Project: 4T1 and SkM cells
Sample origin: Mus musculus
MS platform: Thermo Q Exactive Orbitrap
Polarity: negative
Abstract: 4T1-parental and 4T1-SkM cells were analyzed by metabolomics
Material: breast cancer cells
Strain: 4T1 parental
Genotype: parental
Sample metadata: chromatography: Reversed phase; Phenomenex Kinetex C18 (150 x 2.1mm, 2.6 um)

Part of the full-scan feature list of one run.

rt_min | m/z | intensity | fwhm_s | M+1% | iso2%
1.90 | 359.219 | 4.6e4 | 1 | - | -
1.90 | 305.033 | 4.2e4 | 6 | - | -
1.90 | 337.185 | 2.5e4 | 2 | - | -
1.90 | 349.204 | 2.5e4 | 6 | - | -
1.90 | 273.075 | 2.4e4 | 8 | - | -
1.90 | 277.145 | 2.4e4 | 3 | - | -
1.90 | 229.181 | 2.1e4 | 7 | - | -
1.90 | 139.937 | 1.3e4 | 7 | - | -
1.90 | 210.105 | 1.2e4 | 11 | - | -
1.90 | 130.058 | 1.2e4 | 17 | - | -
1.90 | 296.086 | 1.1e4 | 10 | - | -
1.90 | 275.072 | 9.8e3 | 6 | - | -
1.91 | 135.894 | 8.8e4 | 13 | 7 | 37
1.91 | 295.086 | 7.8e4 | 12 | - | -
1.91 | 393.172 | 6.8e4 | 2 | - | -
1.91 | 421.227 | 6.3e4 | 1 | - | -
1.91 | 397.226 | 5.3e4 | 2 | - | -
1.91 | 156.066 | 5.0e4 | 2 | - | -
1.91 | 132.899 | 4.1e4 | 12 | - | -
1.91 | 588.331 | 4.1e4 | 2 | 34 | -
1.91 | 419.247 | 2.0e4 | 9 | - | -
1.91 | 281.088 | 1.8e4 | 1 | - | -
1.91 | 158.081 | 1.4e4 | 16 | - | -
1.91 | 359.102 | 1.4e4 | 7 | - | -
1.91 | 105.959 | 1.3e4 | 14 | - | -
1.91 | 602.347 | 1.2e4 | 2 | - | -
1.91 | 371.084 | 1.2e4 | 11 | - | -
1.91 | 377.233 | 1.2e4 | 2 | - | -
1.91 | 389.237 | 1.1e4 | 4 | - | -
1.91 | 253.217 | 1.1e4 | 13 | - | -
1.91 | 219.087 | 9.3e3 | 11 | - | -
1.91 | 355.089 | 8.5e3 | 12 | - | -
1.91 | 566.346 | 6.8e3 | 3 | - | -
1.91 | 138.889 | 6.7e3 | 10 | - | -
1.91 | 287.223 | 6.3e3 | 8 | - | -
1.91 | 189.095 | 5.8e3 | 7 | - | -
1.91 | 391.234 | 5.4e3 | 5 | - | -
1.92 | 283.192 | 6.6e4 | 3 | 14 | -
1.92 | 168.029 | 2.9e4 | 2 | - | -
1.92 | 323.190 | 2.6e4 | 1 | - | -
1.92 | 184.937 | 1.0e4 | 7 | - | -
1.92 | 452.278 | 8.6e3 | 2 | - | -
1.92 | 419.301 | 6.7e3 | 3 | - | -
1.93 | 421.263 | 3.4e4 | 12 | 24 | -
1.93 | 303.200 | 2.2e4 | 3 | - | -
1.93 | 269.212 | 1.7e4 | 3 | - | -
1.93 | 125.899 | 1.6e4 | 6 | - | -
1.93 | 373.242 | 5.6e3 | 6 | - | -
1.93 | 215.165 | 8.1e4 | 2 | 13 | -
1.93 | 307.195 | 4.6e4 | 2 | - | -
1.93 | 407.187 | 2.8e4 | 2 | - | -
1.93 | 778.561 | 1.7e4 | 10 | 42 | -
1.93 | 860.695 | 1.3e4 | 8 | - | -
1.93 | 406.272 | 1.3e4 | 14 | - | -
1.93 | 404.255 | 9.6e3 | 10 | - | -
1.93 | 790.596 | 7.1e3 | 9 | - | -
1.93 | 153.091 | 6.4e3 | 4 | - | -
1.94 | 91.029 | 7.2e3 | 5 | - | -
1.94 | 120.037 | 5.2e3 | 5 | - | -
1.95 | 417.211 | 4.8e4 | 1 | - | -
1.95 | 257.176 | 4.2e4 | 2 | - | -
1.95 | 475.198 | 1.5e4 | 3 | - | -
1.95 | 291.163 | 9.3e3 | 9 | - | -
1.95 | 489.213 | 7.9e3 | 3 | - | -
1.96 | 299.198 | 4.2e4 | 1 | - | -
1.96 | 379.249 | 2.1e4 | 3 | - | -
1.96 | 524.299 | 1.4e4 | 4 | - | -
1.96 | 272.187 | 1.4e4 | 2 | - | -
1.96 | 564.331 | 9.4e3 | 2 | - | -
1.96 | 343.213 | 6.4e4 | 2 | - | -
1.96 | 235.170 | 3.7e4 | 2 | - | -
1.96 | 309.171 | 3.7e4 | 2 | - | -
1.96 | 818.593 | 3.1e4 | 8 | 45 | -
1.96 | 180.033 | 2.3e4 | 11 | - | -
1.96 | 859.692 | 2.3e4 | 9 | - | -
1.96 | 343.107 | 1.7e4 | 9 | - | -
1.96 | 846.623 | 1.6e4 | 8 | 43 | -
1.96 | 806.589 | 1.4e4 | 7 | - | -
1.96 | 341.091 | 1.3e4 | 12 | - | -
1.96 | 844.608 | 1.2e4 | 8 | 59 | -
1.96 | 857.676 | 1.1e4 | 8 | 44 | -
1.96 | 836.544 | 1.1e4 | 7 | - | -
1.96 | 445.138 | 1.0e4 | 10 | - | -
1.96 | 297.083 | 1.0e4 | 11 | - | -
1.96 | 271.228 | 1.0e4 | 12 | - | -
1.96 | 348.276 | 9.9e3 | 10 | - | -
1.96 | 285.171 | 9.6e3 | 4 | - | -
1.96 | 165.091 | 8.6e3 | 5 | - | -
1.96 | 873.706 | 8.4e3 | 8 | - | -
1.96 | 482.254 | 8.3e3 | 4 | - | -
1.96 | 760.514 | 8.0e3 | 8 | 49 | -
1.96 | 497.167 | 7.3e3 | 7 | - | -
1.96 | 835.533 | 7.3e3 | 8 | - | -
1.96 | 130.956 | 7.0e3 | 12 | - | -
1.96 | 372.140 | 6.9e3 | 11 | - | -
1.96 | 467.252 | 6.8e3 | 4 | - | -
1.96 | 158.900 | 6.3e3 | 4 | - | -
1.96 | 146.965 | 5.7e3 | 7 | - | -
1.96 | 816.576 | 5.1e3 | 5 | - | -
1.96 | 149.994 | 4.3e3 | 3 | - | -
1.96 | 425.130 | 4.3e3 | 5 | - | -
1.96 | 436.281 | 4.2e3 | 7 | - | -
1.96 | 347.226 | 4.2e3 | 9 | - | -
1.97 | 357.123 | 1.0e5 | 11 | 16 | 9
1.97 | 411.170 | 9.5e4 | 22 | - | -
1.97 | 389.275 | 8.2e4 | 16 | 24 | -
1.97 | 329.288 | 4.8e4 | 9 | 24 | -
1.97 | 157.900 | 3.8e4 | 8 | - | -
1.97 | 804.577 | 3.5e4 | 9 | 48 | -
1.97 | 403.252 | 3.4e4 | 10 | - | -
1.97 | 832.608 | 3.4e4 | 9 | 54 | 13
1.97 | 268.192 | 2.2e4 | 6 | - | -
1.97 | 227.201 | 2.1e4 | 16 | - | -
1.97 | 311.118 | 1.9e4 | 9 | - | -
1.97 | 357.247 | 1.8e4 | 12 | - | -
1.97 | 185.154 | 1.7e4 | 30 | - | -
1.97 | 830.593 | 1.4e4 | 9 | 54 | -
1.97 | 256.236 | 1.1e4 | 15 | - | -
1.97 | 788.545 | 1.1e4 | 9 | - | -
1.97 | 129.975 | 9.8e3 | 11 | - | -
1.97 | 213.186 | 9.4e3 | 42 | - | -
1.97 | 339.236 | 8.9e3 | 7 | - | -
1.97 | 327.218 | 7.5e3 | 8 | - | -
1.97 | 856.607 | 6.6e3 | 9 | - | -
1.97 | 225.149 | 6.5e3 | 7 | - | -
1.97 | 521.389 | 5.4e3 | 6 | - | -
1.97 | 297.207 | 5.3e3 | 6 | - | -
1.97 | 811.532 | 5.1e3 | 7 | - | -
1.98 | 267.109 | 3.2e4 | 11 | - | -
1.98 | 92.927 | 2.4e4 | 4 | - | -
1.98 | 297.244 | 1.1e4 | 3 | - | -
1.98 | 125.899 | 9.8e3 | 5 | - | -
1.98 | 377.273 | 9.4e3 | 11 | - | -
1.98 | 347.094 | 8.8e3 | 7 | - | -
1.98 | 792.577 | 8.7e3 | 8 | - | -
1.98 | 279.091 | 7.2e3 | 10 | - | -
1.98 | 353.182 | 7.2e3 | 10 | - | -
1.99 | 405.268 | 5.7e4 | 14 | - | -
1.99 | 391.289 | 4.6e4 | 28 | 16 | -
1.99 | 216.853 | 2.6e4 | 10 | - | -
1.99 | 297.047 | 2.4e4 | 2 | - | -
1.99 | 417.268 | 2.0e4 | 11 | 26 | -
1.99 | 285.207 | 1.6e4 | 5 | - | -
1.99 | 435.279 | 1.6e4 | 9 | - | -
1.99 | 281.125 | 1.6e4 | 11 | - | -
1.99 | 94.924 | 1.4e4 | 5 | - | -
1.99 | 174.886 | 1.4e4 | 7 | - | -
1.99 | 359.263 | 1.3e4 | 12 | - | -
1.99 | 236.096 | 1.3e4 | 11 | - | -
1.99 | 834.530 | 1.2e4 | 10 | - | -
1.99 | 119.946 | 1.2e4 | 6 | - | -
1.99 | 521.259 | 1.0e4 | 12 | - | -
1.99 | 413.166 | 1.0e4 | 9 | - | -
1.99 | 343.268 | 9.5e3 | 12 | - | -
1.99 | 201.906 | 8.9e3 | 5 | - | -
1.99 | 178.880 | 8.1e3 | 6 | - | -
1.99 | 176.883 | 6.4e3 | 6 | - | -
1.99 | 378.304 | 6.3e3 | 12 | - | -
1.99 | 433.152 | 6.0e3 | 7 | - | -
1.99 | 497.129 | 5.8e3 | 5 | - | -
1.99 | 377.255 | 5.4e3 | 10 | - | -
1.99 | 299.081 | 5.3e3 | 8 | - | -
1.99 | 341.252 | 5.3e3 | 8 | - | -
1.99 | 807.593 | 4.1e3 | 3 | - | -
2.00 | 229.181 | 2.4e4 | 4 | - | -
2.00 | 166.050 | 2.3e4 | 3 | - | -
2.00 | 215.051 | 2.3e4 | 2 | - | -
2.00 | 367.160 | 2.2e4 | 13 | - | -
2.00 | 489.147 | 2.2e4 | 13 | 36 | -
2.00 | 229.144 | 7.9e3 | 4 | - | -
2.00 | 810.529 | 7.9e3 | 7 | - | -
2.00 | 219.175 | 7.4e3 | 11 | - | -
2.00 | 217.854 | 6.4e3 | 6 | - | -
2.00 | 411.234 | 6.1e3 | 15 | - | -
2.00 | 311.223 | 5.9e3 | 12 | - | -
2.00 | 239.165 | 4.3e3 | 6 | - | -
2.01 | 106.040 | 8.0e4 | 2 | - | -
2.01 | 443.196 | 4.7e4 | 11 | 29 | -
2.01 | 371.138 | 3.2e4 | 12 | - | -
2.01 | 179.071 | 2.5e4 | 2 | - | -
2.01 | 191.107 | 1.5e4 | 2 | - | -
2.01 | 161.913 | 1.2e4 | 12 | - | -
2.01 | 503.163 | 1.2e4 | 11 | - | -
2.01 | 256.846 | 7.6e3 | 5 | - | -
2.02 | 465.305 | 9.4e4 | 2 | 29 | -
2.02 | 282.208 | 9.0e4 | 5 | 16 | -
2.02 | 237.149 | 5.5e4 | 2 | - | -
2.02 | 383.175 | 3.1e4 | 14 | - | -
2.02 | 271.192 | 2.9e4 | 2 | - | -
2.02 | 412.171 | 2.3e4 | 13 | - | -
2.02 | 299.186 | 1.7e4 | 2 | - | -
2.02 | 193.086 | 1.5e4 | 3 | - | -
2.02 | 531.248 | 1.3e4 | 16 | 42 | -
2.02 | 305.179 | 9.7e3 | 8 | - | -
2.02 | 473.181 | 5.9e3 | 4 | - | -
2.02 | 167.107 | 5.6e3 | 4 | - | -
2.02 | 361.241 | 5.6e3 | 9 | - | -
2.02 | 487.198 | 5.1e3 | 3 | - | -
2.02 | 451.256 | 4.2e3 | 8 | - | -
2.02 | 223.028 | 1.0e5 | 2 | - | -
2.02 | 286.203 | 4.3e4 | 2 | - | -
2.02 | 446.171 | 2.1e4 | 11 | 35 | -
2.02 | 395.239 | 8.8e3 | 9 | - | -
2.02 | 355.107 | 5.7e3 | 10 | - | -
2.02 | 357.229 | 5.2e3 | 3 | - | -
2.02 | 368.163 | 3.8e3 | 4 | - | -
2.02 | 405.249 | 3.0e3 | 6 | - | -
2.03 | 419.152 | 6.9e4 | 11 | 25 | 46
2.03 | 431.172 | 3.9e4 | 2 | 28 | -
2.03 | 445.187 | 3.6e4 | 2 | - | -
2.03 | 407.283 | 1.5e4 | 14 | - | -
2.03 | 404.292 | 1.4e4 | 27 | - | -
2.03 | 285.065 | 1.4e4 | 4 | - | -
2.03 | 421.300 | 1.2e4 | 20 | - | -
2.03 | 401.301 | 9.9e3 | 2 | - | -
2.03 | 381.196 | 8.5e3 | 12 | - | -
2.03 | 315.254 | 5.5e3 | 4 | - | -
2.03 | 504.164 | 5.0e3 | 4 | - | -
2.03 | 501.111 | 4.6e3 | 4 | - | -
2.03 | 295.228 | 3.1e3 | 3 | - | -
2.03 | 441.162 | 3.1e3 | 6 | - | -
2.04 | 283.192 | 3.4e4 | 3 | 14 | -
2.04 | 419.284 | 2.7e4 | 12 | 26 | -
2.04 | 384.177 | 8.0e3 | 12 | - | -
2.04 | 295.155 | 6.8e3 | 2 | - | -
2.04 | 331.249 | 4.7e3 | 2 | - | -
2.05 | 239.129 | 7.2e4 | 2 | - | -
2.05 | 476.191 | 1.6e4 | 3 | 33 | -
2.06 | 223.134 | 7.9e3 | 4 | - | -
2.06 | 180.066 | 5.7e3 | 2 | - | -
2.06 | 265.181 | 5.6e3 | 4 | - | -
2.06 | 399.239 | 2.9e3 | 3 | - | -
2.07 | 475.198 | 3.0e4 | 4 | - | -
2.07 | 489.213 | 2.4e4 | 4 | 30 | -
2.07 | 243.196 | 2.3e4 | 2 | - | -
2.07 | 313.238 | 1.2e4 | 3 | - | -
2.07 | 465.169 | 7.2e3 | 3 | - | -
2.07 | 429.245 | 3.1e3 | 7 | - | -
2.07 | 403.289 | 5.7e4 | 28 | - | -
2.07 | 405.304 | 3.0e4 | 31 | 24 | -
2.07 | 191.107 | 1.6e4 | 2 | - | -
2.07 | 371.244 | 1.2e4 | 2 | - | -
2.07 | 169.122 | 8.5e3 | 4 | - | -
2.07 | 479.118 | 6.4e3 | 13 | - | -
2.07 | 267.197 | 5.3e3 | 2 | - | -
2.07 | 296.223 | 4.6e3 | 4 | - | -
2.07 | 481.116 | 3.5e3 | 9 | - | -
2.07 | 422.303 | 3.4e3 | 12 | - | -
2.07 | 358.251 | 2.7e3 | 3 | - | -
2.07 | 378.276 | 2.4e3 | 4 | - | -
2.08 | 279.197 | 8.6e4 | 2 | - | -
2.08 | 867.518 | 6.8e3 | 2 | - | -
2.08 | 112.998 | 2.6e3 | 4 | - | -
2.08 | 207.011 | 2.5e3 | 3 | - | -
2.09 | 487.419 | 4.2e4 | 2 | - | -
2.09 | 211.133 | 3.5e4 | 2 | - | -
2.10 | 253.181 | 3.6e3 | 3 | - | -
2.11 | 397.284 | 5.6e4 | 2 | - | -
2.11 | 383.268 | 4.5e4 | 2 | - | -
2.12 | 93.008 | 1.6e4 | 3 | - | -
2.12 | 413.196 | 8.8e3 | 3 | - | -
2.12 | 397.254 | 7.8e3 | 28 | - | -
2.12 | 431.177 | 3.7e3 | 3 | - | -
2.12 | 495.318 | 2.5e3 | 2 | - | -
2.13 | 521.171 | 3.4e4 | 2 | - | -
2.13 | 90.008 | 3.2e4 | 2 | - | -
2.13 | 157.051 | 2.7e4 | 3 | - | -
2.13 | 147.030 | 2.4e4 | 4 | - | -
2.13 | 141.020 | 2.3e4 | 3 | - | -
2.13 | 156.031 | 2.1e4 | 2 | - | -
2.13 | 170.046 | 1.7e4 | 6 | - | -
2.13 | 117.019 | 1.6e4 | 2 | - | -
2.13 | 155.035 | 1.5e4 | 2 | - | -
2.13 | 159.030 | 1.5e4 | 2 | - | -
2.13 | 145.015 | 1.3e4 | 4 | - | -
2.13 | 161.046 | 1.1e4 | 4 | - | -
2.13 | 182.047 | 1.0e4 | 2 | - | -
2.13 | 168.031 | 1.0e4 | 2 | - | -
2.13 | 144.019 | 9.9e3 | 6 | - | -
2.13 | 142.015 | 9.2e3 | 2 | - | -
2.13 | 146.035 | 9.0e3 | 3 | - | -
2.13 | 144.043 | 7.6e3 | 4 | - | -
2.13 | 173.046 | 7.1e3 | 6 | - | -
2.13 | 130.027 | 6.9e3 | 4 | - | -
2.13 | 186.041 | 6.8e3 | 2 | - | -
2.13 | 128.012 | 6.7e3 | 4 | - | -
2.13 | 210.078 | 3.7e3 | 4 | - | -
2.13 | 125.034 | 2.5e3 | 4 | - | -
2.13 | 225.149 | 2.3e4 | 3 | - | -
2.14 | 313.079 | 6.6e4 | 2 | - | -
2.14 | 257.176 | 5.4e4 | 3 | - | -
2.14 | 315.254 | 9.5e3 | 2 | - | -
2.14 | 299.223 | 4.9e3 | 2 | - | -
2.14 | 391.270 | 3.5e3 | 6 | - | -
2.14 | 425.268 | 2.3e3 | 6 | - | -
2.16 | 346.260 | 4.8e4 | 2 | - | -
2.16 | 332.245 | 4.5e4 | 2 | 21 | -
2.16 | 347.262 | 2.3e4 | 33 | 19 | -
2.16 | 132.867 | 1.7e4 | 5 | - | -
2.16 | 355.089 | 1.9e3 | 4 | - | -
2.17 | 501.435 | 3.5e4 | 2 | - | -
2.17 | 248.080 | 1.2e4 | 2 | - | -
2.17 | 239.165 | 4.7e3 | 3 | - | -
2.17 | 133.040 | 3.5e3 | 4 | - | -
2.17 | 525.310 | 2.8e3 | 6 | - | -
2.18 | 90.008 | 5.9e4 | 2 | - | -
2.18 | 131.035 | 5.5e4 | 2 | - | -
2.18 | 107.035 | 5.2e4 | 5 | - | -
2.18 | 92.024 | 4.5e4 | 2 | - | -
2.18 | 145.051 | 4.0e4 | 2 | - | -
2.18 | 108.019 | 3.1e4 | 3 | - | -
2.18 | 93.008 | 2.8e4 | 2 | - | -
2.18 | 116.024 | 2.5e4 | 3 | - | -
2.18 | 120.055 | 2.4e4 | 5 | - | -
2.18 | 122.035 | 2.3e4 | 3 | - | -
2.18 | 118.040 | 2.0e4 | 5 | - | -
2.18 | 117.019 | 1.9e4 | 3 | - | -
2.18 | 121.051 | 1.4e4 | 5 | - | -
2.18 | 124.014 | 1.3e4 | 5 | - | -
2.18 | 313.239 | 1.2e4 | 5 | - | -
2.18 | 132.019 | 1.2e4 | 6 | - | -
2.18 | 69.008 | 1.2e4 | 2 | - | -
2.18 | 148.051 | 1.1e4 | 5 | - | -
2.18 | 107.024 | 1.1e4 | 2 | - | -
2.18 | 65.013 | 1.0e4 | 3 | - | -
2.18 | 133.014 | 9.5e3 | 4 | - | -
2.18 | 65.997 | 8.0e3 | 2 | - | -
2.18 | 174.041 | 6.9e3 | 4 | - | -
2.18 | 142.040 | 5.2e3 | 4 | - | -
2.18 | 138.030 | 5.0e3 | 4 | - | -
2.18 | 123.030 | 4.4e3 | 4 | - | -
2.18 | 123.019 | 4.3e3 | 4 | - | -
2.18 | 135.019 | 2.9e3 | 4 | - | -
2.19 | 271.228 | 2.6e4 | 3 | 19 | -
2.19 | 295.228 | 1.6e4 | 2 | - | -
2.19 | 183.138 | 4.1e3 | 4 | - | -
2.19 | 96.055 | 3.7e3 | 4 | - | -
2.19 | 307.202 | 3.4e3 | 5 | - | -
2.20 | 319.228 | 2.4e4 | 2 | - | -
2.20 | 521.394 | 9.3e3 | 5 | - | -
2.20 | 396.348 | 6.6e3 | 3 | - | -
2.20 | 157.871 | 4.6e3 | 8 | - | -
2.20 | 380.247 | 2.7e3 | 7 | - | -
2.20 | 180.989 | 2.6e3 | 4 | - | -
2.20 | 327.273 | 2.4e3 | 5 | - | -
2.20 | 269.212 | 3.2e4 | 3 | 18 | -
2.20 | 221.154 | 2.8e4 | 2 | - | -
2.20 | 125.899 | 5.6e3 | 11 | - | -
2.20 | 138.889 | 5.1e3 | 7 | - | -
2.20 | 611.404 | 4.5e3 | 16 | - | -
2.20 | 142.019 | 3.5e3 | 4 | - | -
2.20 | 294.982 | 3.2e3 | 6 | - | -
2.20 | 122.023 | 3.1e3 | 4 | - | -
2.21 | 144.991 | 3.4e3 | 5 | - | -
2.21 | 227.105 | 2.6e3 | 7 | - | -
2.22 | 470.261 | 3.7e4 | 35 | - | -
2.22 | 306.201 | 3.2e4 | 18 | 11 | -
2.22 | 381.260 | 1.4e4 | 21 | - | -
2.22 | 379.244 | 1.2e4 | 18 | - | -
2.22 | 429.213 | 9.7e3 | 11 | 39 | -
2.22 | 368.193 | 6.2e3 | 12 | - | -
2.22 | 197.154 | 6.1e3 | 5 | - | -
2.22 | 383.257 | 5.7e3 | 15 | - | -
2.22 | 527.200 | 4.2e3 | 19 | - | -
2.22 | 401.272 | 4.1e3 | 10 | - | -
2.22 | 403.138 | 3.5e3 | 5 | - | -
2.22 | 127.896 | 3.2e3 | 2 | - | -
2.22 | 299.259 | 3.2e3 | 7 | - | -
2.22 | 143.990 | 3.1e3 | 4 | - | -
2.22 | 226.801 | 2.9e3 | 13 | - | -
2.22 | 345.283 | 2.6e3 | 4 | - | -
2.22 | 359.263 | 2.6e3 | 3 | - | -
2.22 | 391.270 | 2.6e3 | 3 | - | -
2.22 | 103.039 | 2.5e3 | 3 | - | -
2.22 | 344.979 | 1.9e3 | 4 | - | -
2.22 | 185.118 | 1.8e3 | 2 | - | -
2.23 | 224.803 | 4.4e3 | 8 | - | -
2.24 | 247.170 | 2.6e4 | 2 | - | -
2.24 | 212.094 | 5.3e3 | 15 | - | -
2.24 | 419.320 | 3.3e3 | 4 | - | -
2.24 | 411.251 | 2.6e3 | 13 | - | -
2.25 | 185.154 | 6.0e4 | 3 | - | -
2.25 | 515.450 | 9.4e3 | 3 | - | -
2.25 | 167.036 | 7.1e3 | 3 | - | -
2.25 | 344.173 | 6.7e3 | 15 | - | -
2.25 | 427.182 | 5.1e3 | 21 | - | -
2.25 | 141.019 | 3.4e4 | 9 | - | -
2.25 | 156.031 | 1.8e4 | 4 | - | -
2.25 | 145.015 | 1.7e4 | 3 | - | -
2.25 | 182.046 | 1.3e4 | 10 | - | -
2.25 | 144.019 | 1.1e4 | 9 | - | -
2.25 | 173.046 | 1.0e4 | 8 | - | -
2.25 | 171.030 | 8.5e3 | 3 | - | -
2.25 | 144.043 | 8.3e3 | 5 | - | -
2.25 | 128.012 | 7.2e3 | 3 | - | -
2.25 | 156.056 | 6.4e3 | 7 | - | -
2.25 | 144.030 | 6.2e3 | 3 | - | -
2.25 | 209.058 | 6.2e3 | 3 | - | -
2.25 | 146.054 | 5.8e3 | 7 | - | -
2.25 | 183.042 | 5.7e3 | 3 | - | -
